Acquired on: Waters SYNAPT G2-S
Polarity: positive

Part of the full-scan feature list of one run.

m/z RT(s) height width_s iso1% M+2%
260.197 92 6.0e2 24 - -
664.156 104 9.4e2 26 - -
183.066 121 1.1e3 36 - -
153.091 133 8.8e2 38 - -
157.101 163 9.9e2 72 - -
439.119 163 8.5e2 24 - -
217.122 168 9.0e2 42 - -
128.062 172 9.0e2 46 - -
237.110 177 8.4e2 58 - -
149.023 177 6.3e2 62 - -
181.071 184 9.0e2 100 - -
485.197 184 6.5e2 38 - -
247.094 189 1.0e3 25 - -
393.113 189 9.2e2 25 - -
411.163 189 9.1e2 44 - -
171.149 189 7.3e2 86 - -
195.100 189 6.3e2 66 - -
231.138 192 1.0e3 41 - -
143.085 192 9.0e2 29 - -
421.108 192 8.5e2 24 - -
203.143 192 8.0e2 41 - -
221.153 192 7.6e2 52 - -
159.081 192 7.6e2 20 - -
215.142 192 6.4e2 37 - -
209.078 192 5.9e2 37 - -
475.189 197 6.7e2 66 - -
125.986 201 8.5e2 78 - -
112.956 201 5.1e2 78 - -
116.950 201 4.3e2 109 - -
445.166 205 9.3e2 20 - -
195.137 205 7.5e2 45 - -
100.957 205 6.8e2 70 - -
313.075 205 5.1e2 37 - -
377.083 209 8.9e2 17 - -
225.043 209 8.0e2 20 - -
191.941 209 7.0e2 61 - -
149.133 209 4.6e2 29 - -
401.140 212 7.5e2 20 - -
181.122 212 5.1e2 20 - -
209.190 212 4.9e2 57 - -
131.962 212 4.4e2 28 - -
236.937 212 3.5e2 44 - -
217.104 217 8.5e2 95 - -
304.120 217 4.1e2 44 - -
209.926 217 3.8e2 28 - -
454.214 221 6.0e2 24 - -
234.083 221 6.0e2 40 - -
237.934 221 5.8e2 57 - -
167.071 221 4.7e2 28 - -
142.966 226 7.7e2 86 - -
455.188 229 9.4e2 40 - -
209.939 229 8.6e2 66 - -
279.157 229 7.1e2 54 - -
285.086 229 6.3e2 25 - -
192.948 229 5.6e2 45 - -
158.961 229 4.9e2 53 - -
114.971 229 4.8e2 53 - -
181.932 229 4.7e2 45 - -
167.916 229 4.2e2 40 - -
156.077 229 3.9e2 49 - -
154.967 229 3.3e2 33 - -
190.933 234 1.0e3 70 - -
277.141 234 8.4e2 57 - -
201.956 234 8.2e2 33 - -
131.951 234 5.5e2 53 - -
237.221 234 4.9e2 70 - -
141.959 237 6.8e2 65 - -
307.149 237 6.5e2 25 - -
130.967 237 6.0e2 37 - -
151.922 237 5.3e2 45 - -
117.935 237 5.1e2 44 - -
187.126 237 4.3e2 24 - -
218.928 237 4.3e2 28 - -
455.192 237 4.1e2 33 - -
399.162 241 9.9e2 15 - -
170.096 241 9.7e2 32 - -
235.132 241 8.3e2 40 - -
208.944 241 5.5e2 45 - -
297.164 241 4.2e2 25 - -
117.959 241 3.6e2 37 - -
301.076 246 9.9e2 61 - -
130.978 246 4.3e2 37 - -
141.983 249 6.6e2 70 - -
474.199 249 5.2e2 28 - -
523.251 249 4.8e2 25 - -
305.068 249 4.7e2 29 - -
339.176 249 4.2e2 25 - -
195.087 249 4.1e2 57 - -
179.107 258 1.1e3 24 - -
170.058 266 6.9e2 32 - -
135.051 266 6.2e2 15 - -
226.104 266 5.4e2 35 - -
187.085 266 3.7e2 35 - -
277.116 266 2.7e2 35 - -
446.053 269 1.0e3 15 34 -
121.075 269 9.5e2 15 - -
201.083 269 9.3e2 12 - -
109.078 269 8.9e2 32 - -
131.057 269 8.7e2 15 - -
183.075 269 8.1e2 24 - -
407.041 269 7.5e2 35 - -
207.092 269 7.1e2 24 - -
151.042 269 5.9e2 15 - -
211.089 269 5.8e2 25 - -
117.044 269 4.4e2 32 - -
326.009 269 3.9e2 28 - -
209.145 269 3.8e2 32 - -
109.041 269 3.6e2 35 - -
357.111 269 3.1e2 32 - -
236.118 269 3.0e2 28 - -
130.058 269 2.8e2 35 - -
191.102 274 1.0e3 28 - -
473.095 274 9.6e2 20 - -
265.047 274 8.5e2 35 - -
235.044 274 7.4e2 24 - -
201.912 274 6.5e2 35 - -
459.018 274 6.0e2 28 - -
209.108 274 5.1e2 35 - -
194.075 274 4.9e2 35 - -
425.052 274 4.4e2 24 - -
123.090 274 4.2e2 32 - -
173.946 278 6.9e2 32 - -
133.035 278 6.9e2 24 - -
217.058 278 6.1e2 35 - -
237.883 278 5.8e2 32 - -
136.902 278 5.6e2 35 - -
117.934 278 5.5e2 32 - -
219.127 278 5.1e2 35 - -
194.886 278 2.9e2 28 - -
177.052 278 2.9e2 28 - -
166.049 283 8.0e2 20 - -
170.062 283 7.0e2 32 - -
114.947 283 7.0e2 37 - -
167.881 283 6.3e2 35 - -
158.927 283 6.2e2 35 - -
148.992 283 5.0e2 35 - -
124.929 283 4.7e2 35 - -
280.036 283 3.6e2 23 - -
199.137 283 3.3e2 32 - -
154.933 286 9.3e2 22 - -
191.899 286 8.7e2 32 - -
237.059 286 7.6e2 32 - -
130.938 286 7.1e2 35 - -
125.959 286 6.8e2 35 - -
453.006 286 6.6e2 25 - -
181.032 286 6.3e2 35 - -
177.929 286 3.5e2 15 - -
223.123 286 3.1e2 20 - -
305.089 286 3.0e2 20 - -
152.953 286 2.8e2 15 - -
181.047 291 1.1e3 33 - -
142.935 291 9.4e2 35 - -
171.112 291 8.8e2 35 - -
100.935 291 7.5e2 35 - -
131.921 291 7.0e2 35 - -
427.103 291 6.5e2 23 - -
277.081 291 4.8e2 25 - -
289.045 291 4.6e2 20 - -
195.045 291 4.3e2 35 - -
209.882 291 3.6e2 32 - -
111.945 291 2.6e2 23 - -
141.953 294 7.5e2 35 - -
116.925 294 7.2e2 35 - -
208.899 294 5.9e2 35 - -
192.906 294 5.8e2 35 - -
236.886 294 5.7e2 35 - -
301.011 294 5.6e2 20 - -
305.119 294 4.6e2 32 - -
101.919 294 3.2e2 32 - -
371.120 298 6.5e2 28 - -
221.107 298 5.8e2 20 - -
425.085 303 4.4e2 52 - -
455.126 306 6.7e2 20 - -
149.096 323 1.0e3 20 - -
114.971 323 7.8e2 32 - -
208.944 323 7.3e2 23 - -
236.938 323 7.0e2 32 - -
254.024 323 7.0e2 28 - -
217.104 323 6.1e2 44 - -
116.951 323 5.5e2 28 - -
209.153 323 4.9e2 35 - -
245.894 323 4.7e2 23 - -
187.126 323 4.1e2 32 - -
131.962 323 3.9e2 32 - -
191.940 326 8.7e2 32 - -
312.083 326 7.6e2 35 - -
133.064 326 5.9e2 15 - -
117.960 326 4.2e2 32 - -
268.911 331 8.2e2 28 - -
170.097 331 8.0e2 35 - -
291.120 331 7.6e2 20 - -
131.950 331 7.3e2 40 - -
171.149 331 6.9e2 35 - -
218.928 331 6.7e2 28 - -
167.917 331 6.1e2 28 - -
136.931 331 4.5e2 20 - -
101.940 331 4.3e2 28 - -
124.955 331 4.1e2 32 - -
301.141 331 3.9e2 21 - -
209.189 331 3.6e2 20 - -
